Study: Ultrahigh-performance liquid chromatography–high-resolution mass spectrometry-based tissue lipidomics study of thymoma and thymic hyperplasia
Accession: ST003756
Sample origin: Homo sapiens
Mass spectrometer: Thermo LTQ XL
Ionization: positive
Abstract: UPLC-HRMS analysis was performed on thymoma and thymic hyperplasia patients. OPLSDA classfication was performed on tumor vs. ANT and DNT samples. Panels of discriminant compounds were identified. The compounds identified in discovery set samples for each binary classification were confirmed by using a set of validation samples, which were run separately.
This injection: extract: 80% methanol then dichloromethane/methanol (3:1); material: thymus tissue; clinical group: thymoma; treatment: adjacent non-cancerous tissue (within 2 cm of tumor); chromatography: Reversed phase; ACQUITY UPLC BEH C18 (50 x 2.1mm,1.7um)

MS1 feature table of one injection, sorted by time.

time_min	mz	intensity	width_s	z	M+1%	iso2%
0.94	344.315	2.4e4	5	-	-	-
0.94	845.886	1.9e4	7	3	139	-
0.94	376.317	1.6e4	5	-	-	-
0.94	425.408	1.5e4	6	-	-	-
0.94	708.441	1.5e4	7	-	-	-
0.94	875.584	1.5e4	8	-	-	-
0.94	596.353	1.4e4	6	-	-	-
0.94	427.424	1.4e4	5	-	-	-
0.94	658.507	1.3e4	6	-	-	-
0.94	707.663	1.2e4	4	-	-	-
0.94	980.616	1.0e4	4	-	-	-
0.94	242.284	9.3e3	4	-	-	-
0.94	830.202	9.2e3	7	-	-	-
0.94	889.910	8.7e3	7	3	171	-
0.94	875.916	8.6e3	7	-	-	-
0.94	676.415	5.8e3	5	-	-	-
0.94	484.361	4.8e3	6	-	-	-
0.95	594.374	5.3e4	8	1	29	-
0.95	706.462	3.6e4	5	1	29	-
0.95	312.325	3.5e4	6	-	-	-
0.95	374.302	2.9e4	5	-	-	-
0.95	816.535	2.5e4	7	3	149	-
0.95	638.399	1.7e4	7	-	-	-
0.95	614.480	1.5e4	5	-	-	-
0.95	860.559	1.5e4	7	3	182	-
0.95	817.218	1.1e4	6	-	-	-
0.95	344.351	9.7e3	6	-	-	-
0.95	690.431	8.8e3	10	-	-	-
0.95	664.415	7.3e3	27	-	-	-
0.95	696.442	6.3e3	15	-	-	-
0.97	530.323	5.6e4	6	1	18	-
0.97	424.362	4.7e4	6	1	18	-
0.97	831.212	3.2e4	6	3	95	-
0.97	429.403	3.0e4	18	1	23	-
0.97	787.183	2.4e4	7	3	167	-
0.97	846.234	1.4e4	6	-	-	-
0.97	636.384	1.4e4	7	-	-	-
0.97	278.247	1.3e4	6	-	-	-
0.97	1194.277	8.7e3	5	-	-	-
0.97	390.275	7.2e3	5	-	-	-
0.97	283.018	5.1e3	19	-	-	-
0.97	894.529	4.0e3	6	-	-	-
0.98	704.447	7.3e4	6	1	26	-
0.98	384.346	3.2e4	23	-	-	-
0.98	801.859	2.9e4	7	3	105	-
0.98	570.455	2.0e4	6	-	-	-
0.98	620.389	1.9e4	7	-	-	-
0.98	513.385	1.9e4	5	-	-	-
0.98	743.156	1.3e4	6	3	113	-
0.98	468.328	1.3e4	4	-	-	-
0.98	352.312	1.1e4	9	-	-	-
0.98	606.375	7.8e3	8	-	-	-
0.98	738.160	5.9e3	7	-	-	-
0.98	679.434	5.3e3	13	-	-	-
0.98	358.330	4.0e3	6	-	-	-
1.00	446.419	5.5e4	5	1	21	-
1.00	508.434	5.0e4	5	1	22	-
1.00	622.405	3.2e4	6	1	32	-
1.00	526.429	2.5e4	6	-	-	-
1.00	772.509	2.2e4	7	3	125	-
1.00	722.478	2.1e4	7	3	113	-
1.00	757.833	1.8e4	8	3	111	-
1.00	737.154	1.6e4	6	3	99	-
1.00	665.447	1.5e4	6	-	-	-
1.00	624.384	1.5e4	6	-	-	-
1.00	408.367	1.4e4	6	-	-	-
1.00	654.431	1.2e4	6	-	-	-
1.00	548.369	1.0e4	5	-	-	-
1.00	646.406	1.0e4	6	-	-	-
1.00	1128.236	9.2e3	7	2	105	-
1.00	878.534	8.4e3	10	1	57	-
1.00	660.422	8.3e3	6	-	-	-
1.00	692.412	7.8e3	15	-	-	-
1.00	713.807	6.7e3	4	-	-	-
1.00	1149.746	6.4e3	6	2	98	-
1.00	771.501	6.1e3	6	-	-	-
1.00	896.545	6.1e3	9	-	-	-
1.00	648.420	5.3e3	5	-	-	-
1.00	1171.763	5.0e3	6	2	138	-
1.02	361.233	4.9e4	5	-	-	-
1.02	707.805	4.4e4	6	3	87	-
1.02	463.376	3.5e4	5	-	-	-
1.02	482.403	3.3e4	6	1	19	-
1.02	312.362	2.5e4	5	-	-	-
1.02	692.447	2.2e4	11	-	-	-
1.02	350.304	1.9e4	5	-	-	-
1.02	364.341	1.8e4	6	-	-	-
1.02	580.358	1.8e4	8	1	29	-
1.02	390.312	9.3e3	5	-	-	-
1.02	751.832	8.6e3	4	-	-	-
1.02	1083.705	8.0e3	7	2	119	-
1.02	862.540	7.9e3	15	-	-	-
1.02	728.817	7.7e3	5	-	-	-
1.02	1061.694	7.7e3	6	2	112	-
1.02	550.268	7.1e3	6	-	-	-
1.02	744.164	6.8e3	4	-	-	-
1.02	254.248	6.2e3	4	-	-	-
1.02	965.794	5.5e3	6	-	-	-
1.02	618.110	4.7e3	6	-	-	-
1.02	466.409	4.0e3	4	-	-	-
1.03	438.377	3.0e4	6	1	23	-
1.03	322.273	2.0e4	5	-	-	-
1.03	662.436	1.7e4	7	-	-	-
1.03	196.824	1.4e4	11	-	-	-
1.03	401.408	1.4e4	6	-	-	-
1.03	728.483	1.2e4	6	-	-	-
1.03	506.322	1.2e4	6	-	-	-
1.03	1052.688	1.1e4	7	2	74	-
1.03	1106.222	9.3e3	7	-	-	-
1.03	320.315	8.1e3	4	-	-	-
1.03	681.452	6.2e3	8	-	-	-
1.03	714.143	4.3e3	6	-	-	-
1.05	693.130	7.8e4	5	3	101	-
1.05	292.284	3.6e4	6	-	-	-
1.05	1008.662	2.2e4	7	2	113	-
1.05	1030.676	1.5e4	6	2	119	-
1.05	275.258	7.6e3	4	-	-	-
1.05	750.455	3.5e3	7	-	-	-
1.06	297.290	5.5e4	6	1	10	-
1.06	986.650	5.1e4	7	2	101	-
1.06	429.367	4.8e4	6	1	10	-
1.06	394.351	2.2e4	7	-	-	-
1.06	748.473	1.6e4	7	1	38	-
1.06	484.304	1.3e4	7	1	36	-
1.06	510.353	9.0e3	10	-	-	-
1.06	860.524	6.5e3	13	-	-	-
1.06	672.523	5.9e3	5	-	-	-
1.06	709.488	5.5e3	9	2	75	-
1.06	338.341	5.2e3	11	-	-	-
1.06	1039.681	5.2e3	4	-	-	-
1.06	844.532	5.1e3	19	-	-	-
1.06	205.074	5.0e3	14	-	-	-
1.06	658.440	4.9e3	6	-	-	-
1.06	1017.669	4.6e3	5	-	-	-
1.06	422.383	3.3e3	4	-	-	-
1.08	512.335	5.3e4	9	1	26	-
1.08	325.321	1.5e4	8	-	-	-
1.08	864.555	8.8e3	15	-	-	-
1.08	734.458	7.6e3	17	-	-	-
1.08	554.174	5.9e3	4	-	-	-
1.08	688.453	5.9e3	7	-	-	-
1.08	766.483	4.7e3	7	-	-	-
1.08	364.214	4.5e3	4	-	-	-
1.08	548.311	4.4e3	4	-	-	-
1.08	530.211	3.8e3	6	-	-	-
1.10	676.452	4.0e4	7	1	31	-
1.10	350.326	3.0e4	5	-	-	-
1.10	467.277	2.1e4	7	-	-	-
1.10	482.358	1.9e4	6	-	-	-
1.10	678.432	1.4e4	8	-	-	-
1.10	838.540	9.1e3	14	-	-	-
1.10	378.356	7.5e3	5	-	-	-
1.10	711.502	6.1e3	5	-	-	-
1.10	456.288	5.8e3	5	-	-	-
1.10	794.826	5.8e3	24	-	-	-
1.10	733.516	5.6e3	4	2	88	-
1.10	298.346	5.5e3	4	-	-	-
1.10	438.296	5.0e3	5	-	-	-
1.10	495.413	4.7e3	7	-	-	-
1.10	807.514	3.0e3	6	-	-	-
1.11	336.325	4.7e4	7	-	-	-
1.11	824.562	4.1e4	7	1	39	-
1.11	102.348	1.9e4	4	-	-	-
1.11	694.425	1.3e4	8	-	-	-
1.11	526.312	1.1e4	6	-	-	-
1.11	834.583	9.4e3	7	-	-	-
1.11	376.317	9.0e3	5	-	-	-
1.11	628.497	8.3e3	6	-	-	-
1.11	508.374	7.4e3	5	-	-	-
1.11	428.371	7.3e3	5	-	-	-
1.11	676.416	5.8e3	9	-	-	-
1.11	706.427	5.7e3	7	-	-	-
1.11	736.472	5.2e3	7	-	-	-
1.11	395.361	4.4e3	4	-	-	-
1.11	863.545	4.4e3	11	-	-	-
1.11	384.934	3.8e3	6	-	-	-
1.13	605.078	4.6e4	6	3	106	-
1.13	427.424	1.2e4	6	-	-	-
1.13	820.530	1.2e4	17	1	62	-
1.13	584.471	8.6e3	9	-	-	-
1.13	667.476	7.6e3	4	-	-	-
1.13	687.474	6.5e3	12	-	-	-
1.13	890.598	6.4e3	5	1	55	-
1.13	380.351	6.3e3	5	-	-	-
1.13	913.120	5.9e3	8	-	-	-
1.13	196.154	5.8e3	7	-	-	-
1.13	847.548	5.1e3	11	-	-	-
1.14	590.403	2.4e4	6	3	70	-
1.14	270.315	2.3e4	6	-	-	-
1.14	540.445	1.2e4	7	1	31	-
1.14	848.562	1.1e4	15	1	48	-
1.14	645.464	1.0e4	4	-	-	-
1.14	839.546	9.5e3	9	1	53	-
1.14	643.448	8.3e3	8	2	54	-
1.14	763.489	7.4e3	9	-	-	-
1.14	652.380	6.7e3	7	-	-	-
1.14	883.573	4.0e3	4	-	-	-
1.16	572.393	3.8e4	6	1	30	-
1.16	436.340	3.1e4	17	1	23	-
1.16	822.547	2.9e4	9	1	45	-
